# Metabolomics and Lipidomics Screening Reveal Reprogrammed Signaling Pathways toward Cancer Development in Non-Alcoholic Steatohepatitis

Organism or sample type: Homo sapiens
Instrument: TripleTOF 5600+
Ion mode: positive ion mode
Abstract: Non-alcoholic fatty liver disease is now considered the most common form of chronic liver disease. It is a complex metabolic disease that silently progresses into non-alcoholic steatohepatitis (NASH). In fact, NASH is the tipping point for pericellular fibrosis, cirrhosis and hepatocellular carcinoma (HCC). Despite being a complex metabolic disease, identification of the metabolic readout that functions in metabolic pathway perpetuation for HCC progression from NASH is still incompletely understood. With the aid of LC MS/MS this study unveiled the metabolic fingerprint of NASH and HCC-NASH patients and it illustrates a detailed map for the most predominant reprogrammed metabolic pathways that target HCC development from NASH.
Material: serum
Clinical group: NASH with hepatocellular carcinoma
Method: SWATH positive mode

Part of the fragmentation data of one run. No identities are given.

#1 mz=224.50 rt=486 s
77.0387 (14), 93.0704 (24), 111.1183 (20), 121.0686 (17), 131.0876 (14), 137.0969 (16), 141.0004 (15), 145.0975 (16), 149.0234 (78), 149.0946 (14), 159.0646 (33), 165.0577 (29), 177.0552 (18), 181.0881 (13), 203.1453 (38), 205.1613 (100), 206.1658 (28), 209.1483 (15), 217.1973 (16), 219.1747 (28), 220.1801 (32), 221.1864 (21)

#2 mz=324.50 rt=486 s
86.0609 (39), 89.0578 (100), 112.8938 (55), 114.8941 (42), 131.0756 (40), 133.0843 (77), 157.0912 (40), 173.0811 (44), 191.1013 (40), 199.1666 (42), 243.1215 (52), 265.1532 (49), 268.1488 (42), 301.1395 (91), 302.2030 (41), 303.1258 (43), 305.1493 (50), 311.2083 (100), 314.1807 (60), 316.1802 (69), 317.1229 (68), 317.2866 (40)

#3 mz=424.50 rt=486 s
89.0602 (33), 131.0718 (20), 133.0858 (47), 147.0625 (18), 149.0238 (19), 177.1124 (18), 207.0315 (18), 221.0857 (24), 295.1062 (21), 362.2370 (19), 396.7541 (41), 397.2583 (18), 405.7605 (50), 406.2659 (26), 407.1851 (32), 409.1974 (37), 410.1306 (41), 410.2239 (16), 411.2343 (21), 415.2562 (100), 416.2584 (32), 419.2493 (32)

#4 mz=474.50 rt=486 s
86.0580 (17), 89.0583 (29), 133.0857 (45), 177.1127 (22), 221.0850 (8), 221.1375 (7), 265.1651 (8), 341.0182 (20), 342.0173 (8), 429.0900 (9), 445.1166 (13), 445.2841 (10), 446.1184 (8), 453.2126 (19), 454.2869 (23), 454.7871 (7), 455.2626 (12), 459.2830 (100), 460.2855 (42), 461.2893 (15), 461.7953 (7), 466.2877 (7)

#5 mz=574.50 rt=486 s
89.0582 (6), 133.0851 (12), 155.0708 (6), 177.1119 (6), 305.1586 (6), 499.2721 (6), 543.3002 (100), 544.3046 (38), 545.3061 (11), 555.2369 (14), 557.2523 (6), 560.3256 (76), 561.3315 (36), 562.3311 (12), 564.3433 (7), 565.2835 (36), 565.3497 (7), 565.8523 (8), 566.2881 (15), 571.3578 (7), 571.8534 (6), 572.3514 (6)

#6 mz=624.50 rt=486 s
89.0581 (8), 133.0845 (19), 155.0693 (8), 177.1114 (9), 261.1337 (7), 305.1580 (10), 587.3270 (90), 588.3331 (36), 589.3330 (12), 602.3527 (6), 604.3517 (100), 605.3574 (52), 606.3588 (20), 607.3592 (6), 609.3088 (29), 610.1780 (6), 610.3397 (16), 616.3303 (5), 618.3434 (6), 620.3695 (5), 620.8875 (7), 621.3870 (6)

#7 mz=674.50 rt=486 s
641.8947 (32), 642.3965 (37), 642.8969 (17), 649.8968 (27), 650.3958 (38), 650.8900 (25), 651.3907 (12), 652.3577 (15), 652.8879 (15), 653.3582 (32), 655.4023 (24), 656.4041 (14), 660.8698 (27), 661.3745 (26), 662.3795 (15), 664.3741 (23), 666.3820 (15), 669.3126 (100), 670.3193 (37), 671.3016 (19), 671.8683 (19), 672.3643 (14)

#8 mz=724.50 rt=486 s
574.2978 (26), 645.3300 (52), 696.4268 (26), 697.4320 (95), 697.9347 (57), 698.4306 (62), 699.4435 (66), 700.4437 (46), 704.4282 (32), 704.9305 (29), 705.4289 (100), 705.9317 (74), 706.4329 (46), 708.4082 (37), 710.4152 (37), 711.4227 (29), 712.4330 (27), 713.4213 (24), 716.4077 (50), 716.9164 (35), 721.4234 (78), 722.4227 (51)

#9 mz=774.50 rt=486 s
645.3307 (27), 751.4082 (36), 751.9591 (30), 752.3082 (35), 752.4574 (48), 752.8147 (30), 752.9648 (93), 753.4657 (100), 753.9659 (53), 754.4564 (59), 755.4427 (28), 759.8452 (46), 760.3506 (39), 760.4417 (29), 760.9651 (76), 761.4639 (75), 761.9662 (33), 763.3851 (43), 764.4469 (29), 767.4600 (26), 768.4342 (26), 771.3363 (36)

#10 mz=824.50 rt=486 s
803.4348 (28), 804.4540 (38), 806.4532 (21), 807.4905 (30), 807.9907 (25), 808.4960 (100), 808.8298 (24), 808.9969 (76), 809.3228 (27), 809.5000 (59), 809.9955 (23), 810.4999 (77), 811.4874 (47), 812.4813 (26), 815.9948 (28), 816.4897 (75), 816.9959 (60), 817.4883 (51), 818.4697 (54), 819.4703 (39), 820.4764 (40), 822.4722 (32)

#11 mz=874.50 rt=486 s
850.4912 (32), 852.5023 (24), 854.4737 (31), 855.4669 (39), 857.4808 (24), 858.4846 (31), 859.5077 (25), 860.4948 (37), 861.4954 (31), 862.4893 (31), 863.0242 (34), 863.5170 (31), 864.0284 (52), 864.5032 (100), 865.0283 (33), 865.4484 (28), 868.4895 (23), 871.0206 (35), 871.5219 (27), 872.0360 (38), 872.5275 (43), 874.5041 (27)

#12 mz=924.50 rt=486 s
901.4948 (46), 902.0041 (36), 902.4796 (100), 902.9964 (39), 903.5029 (45), 904.5042 (51), 905.5441 (42), 907.5630 (62), 908.5634 (46), 909.4827 (34), 909.5455 (28), 911.5087 (35), 914.5275 (40), 915.5359 (42), 918.5313 (39), 919.0632 (40), 919.5691 (56), 920.0632 (50), 920.5507 (58), 921.5632 (55), 922.0134 (30), 922.5541 (36)

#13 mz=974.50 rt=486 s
927.0755 (19), 947.5441 (14), 951.4174 (19), 951.5659 (21), 953.5339 (22), 954.5623 (14), 955.5574 (14), 957.5352 (36), 958.0413 (16), 958.5427 (19), 959.0562 (16), 959.5546 (100), 960.5567 (83), 961.5596 (38), 965.5662 (26), 966.0666 (23), 966.5508 (22), 967.5548 (16), 969.5563 (21), 971.0751 (18), 971.5458 (50), 972.5632 (30)

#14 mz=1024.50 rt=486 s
984.5718 (45), 1001.5336 (47), 1002.5502 (66), 1003.0900 (49), 1003.5908 (54), 1004.5706 (78), 1005.5570 (50), 1007.0536 (50), 1007.5690 (65), 1011.6072 (57), 1012.5646 (87), 1013.5576 (87), 1014.5582 (89), 1015.5582 (76), 1016.6127 (48), 1018.6235 (89), 1019.5989 (90), 1020.0789 (41), 1020.5194 (100), 1021.0697 (58), 1021.5311 (82), 1022.5597 (46)

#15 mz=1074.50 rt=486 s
1051.7118 (16), 1053.3190 (13), 1053.5583 (11), 1054.5759 (29), 1055.6410 (13), 1056.5951 (69), 1057.6091 (25), 1058.6124 (30), 1059.6003 (13), 1060.1234 (13), 1060.5476 (12), 1060.6287 (13), 1061.6311 (15), 1064.5918 (14), 1066.5935 (14), 1067.5317 (19), 1069.5753 (14), 1070.3789 (12), 1070.6149 (100), 1071.5143 (11), 1071.6160 (55), 1072.5927 (38)

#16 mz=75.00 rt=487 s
53.0006 (5), 53.0375 (5), 55.0534 (3), 56.0496 (5), 57.0327 (2), 59.0500 (100), 60.0447 (6), 60.0799 (5), 61.0385 (6), 65.0361 (6), 69.0435 (17), 70.0633 (6), 73.0653 (2)

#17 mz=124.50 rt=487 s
55.0530 (10), 57.0608 (10), 58.0650 (82), 59.0483 (35), 59.0712 (19), 61.0280 (7), 65.0383 (17), 67.0539 (11), 70.0634 (9), 72.0807 (7), 73.0632 (13), 77.0371 (12), 84.0429 (13), 91.0520 (10), 93.0659 (16), 95.0538 (13), 108.0782 (9), 109.0096 (11), 116.0673 (10), 118.0865 (100), 119.0823 (9), 121.0287 (19)

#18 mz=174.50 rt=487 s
73.0654 (33), 77.0387 (25), 91.0559 (32), 93.0710 (22), 105.0715 (21), 107.0500 (32), 117.0602 (23), 125.0963 (21), 133.0685 (24), 135.0450 (68), 149.0241 (76), 151.1154 (27), 154.1280 (24), 157.0954 (34), 159.0729 (24), 161.1007 (33), 162.1131 (100), 163.0410 (30), 163.1327 (23), 170.0975 (46), 171.1108 (31), 172.1172 (33)

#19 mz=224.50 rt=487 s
69.0698 (15), 93.0711 (19), 125.0599 (12), 129.0664 (15), 130.0481 (15), 143.0840 (12), 147.0801 (15), 149.0208 (58), 159.0631 (32), 159.1154 (18), 165.0533 (27), 173.0853 (14), 177.0562 (18), 177.1283 (14), 205.1581 (100), 206.1620 (19), 207.0261 (13), 217.1066 (24), 217.1736 (14), 219.1744 (28), 220.1813 (47), 222.1098 (24)

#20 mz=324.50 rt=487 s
87.0421 (20), 89.0579 (48), 112.8937 (24), 129.0552 (24), 133.0835 (100), 151.0947 (21), 175.1008 (19), 177.1094 (30), 195.1176 (17), 217.1015 (33), 265.1208 (19), 291.1767 (20), 294.1652 (30), 301.1344 (32), 302.1852 (18), 305.1559 (22), 309.1685 (19), 310.2076 (22), 311.2020 (40), 315.1413 (19), 316.1836 (38), 319.1500 (20)

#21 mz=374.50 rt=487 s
89.0585 (52), 129.0539 (35), 133.0836 (57), 149.0244 (81), 177.1116 (30), 195.1222 (25), 266.9990 (83), 281.0540 (24), 327.2106 (24), 335.2067 (24), 341.2188 (27), 351.9254 (26), 353.1946 (28), 355.0714 (100), 355.2243 (33), 356.0715 (40), 361.1465 (29), 363.1532 (35), 368.1984 (28), 369.2090 (59), 370.2212 (24), 371.2266 (58)

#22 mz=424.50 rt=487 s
86.0614 (31), 89.0602 (29), 133.0856 (46), 147.0677 (19), 221.0843 (20), 295.1064 (20), 341.0201 (20), 390.2392 (21), 391.2278 (24), 396.7578 (42), 397.2559 (36), 404.7546 (23), 405.7597 (64), 406.2596 (37), 409.1893 (33), 410.1205 (30), 411.2364 (46), 412.2433 (21), 413.2469 (21), 415.2590 (100), 416.2665 (22), 416.7565 (19)

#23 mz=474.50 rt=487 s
86.0589 (9), 89.0592 (19), 133.0860 (32), 177.1118 (19), 221.0844 (7), 221.1313 (9), 341.0197 (17), 369.1223 (8), 429.0883 (14), 430.0874 (7), 445.1203 (19), 445.2784 (8), 453.2143 (13), 454.2881 (29), 454.7929 (13), 455.2516 (11), 459.2816 (100), 460.2854 (37), 461.2871 (24), 461.7945 (9), 467.2633 (9), 472.2779 (7)

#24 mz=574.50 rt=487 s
89.0581 (7), 133.0844 (15), 155.0687 (8), 177.1099 (6), 195.1181 (5), 261.1322 (6), 305.1581 (6), 543.2971 (100), 544.3027 (35), 545.3052 (12), 555.2420 (14), 556.3426 (6), 560.3240 (88), 561.3271 (35), 562.3289 (15), 564.3414 (5), 565.2827 (30), 565.3480 (8), 565.8511 (7), 566.2869 (15), 571.3533 (8), 572.3473 (6)

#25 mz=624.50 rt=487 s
89.0582 (7), 133.0857 (18), 155.0698 (9), 177.1125 (9), 261.1348 (5), 305.1602 (8), 349.1868 (5), 499.2754 (5), 543.3012 (5), 587.3273 (100), 588.3333 (42), 589.3362 (12), 602.3748 (5), 604.3541 (79), 605.3590 (54), 606.3600 (22), 607.3588 (5), 609.3108 (37), 610.3227 (15), 611.3303 (6), 620.8918 (5), 621.3903 (5)

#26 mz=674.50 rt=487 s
641.8932 (34), 642.3918 (37), 642.8915 (26), 649.8892 (32), 650.3933 (43), 650.8904 (17), 651.3809 (23), 652.8817 (20), 653.3561 (41), 654.3583 (24), 655.4032 (32), 656.4043 (22), 660.3876 (16), 660.8745 (27), 661.3748 (34), 664.3736 (16), 668.3983 (15), 669.3079 (100), 670.3113 (44), 671.3013 (27), 671.8683 (21), 672.3670 (23)

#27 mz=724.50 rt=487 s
645.3353 (51), 697.4313 (98), 697.9312 (82), 698.4305 (52), 699.4329 (52), 700.4420 (46), 704.4173 (34), 704.9303 (32), 705.4265 (100), 705.9259 (88), 706.4229 (46), 707.4118 (28), 708.4132 (38), 709.4209 (38), 710.4214 (44), 711.4307 (24), 712.4310 (35), 713.4263 (32), 716.4069 (47), 716.9089 (32), 721.4196 (95), 722.4124 (52)

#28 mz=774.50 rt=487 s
645.3319 (31), 751.3959 (33), 751.9542 (29), 752.3085 (45), 752.4471 (52), 752.8076 (28), 752.9617 (98), 753.4637 (100), 753.9604 (59), 754.4472 (60), 755.4462 (28), 759.8433 (43), 760.3475 (35), 760.9579 (63), 761.4602 (77), 761.9619 (36), 763.3790 (45), 764.4420 (32), 767.4478 (29), 771.3386 (35), 771.9444 (30), 772.4479 (37)

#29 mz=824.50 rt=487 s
802.4535 (19), 803.9929 (20), 804.4462 (31), 807.4877 (37), 807.9910 (32), 808.5010 (100), 808.9968 (73), 809.3362 (20), 809.4998 (59), 810.5067 (80), 811.5037 (41), 812.4890 (28), 815.4808 (39), 815.9867 (25), 816.4907 (78), 817.0002 (53), 817.4896 (43), 818.4796 (30), 819.4277 (44), 820.4828 (23), 822.4888 (19), 824.4908 (27)

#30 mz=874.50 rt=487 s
854.4727 (30), 854.9819 (29), 855.4813 (33), 855.9819 (26), 858.4733 (24), 859.4823 (35), 860.5008 (40), 861.4904 (25), 862.5036 (40), 863.0216 (37), 863.5308 (78), 864.0367 (72), 864.5359 (100), 865.0367 (42), 865.5133 (41), 866.4785 (32), 867.4895 (26), 870.5025 (25), 871.0287 (37), 871.5157 (34), 872.0305 (61), 872.5355 (55)
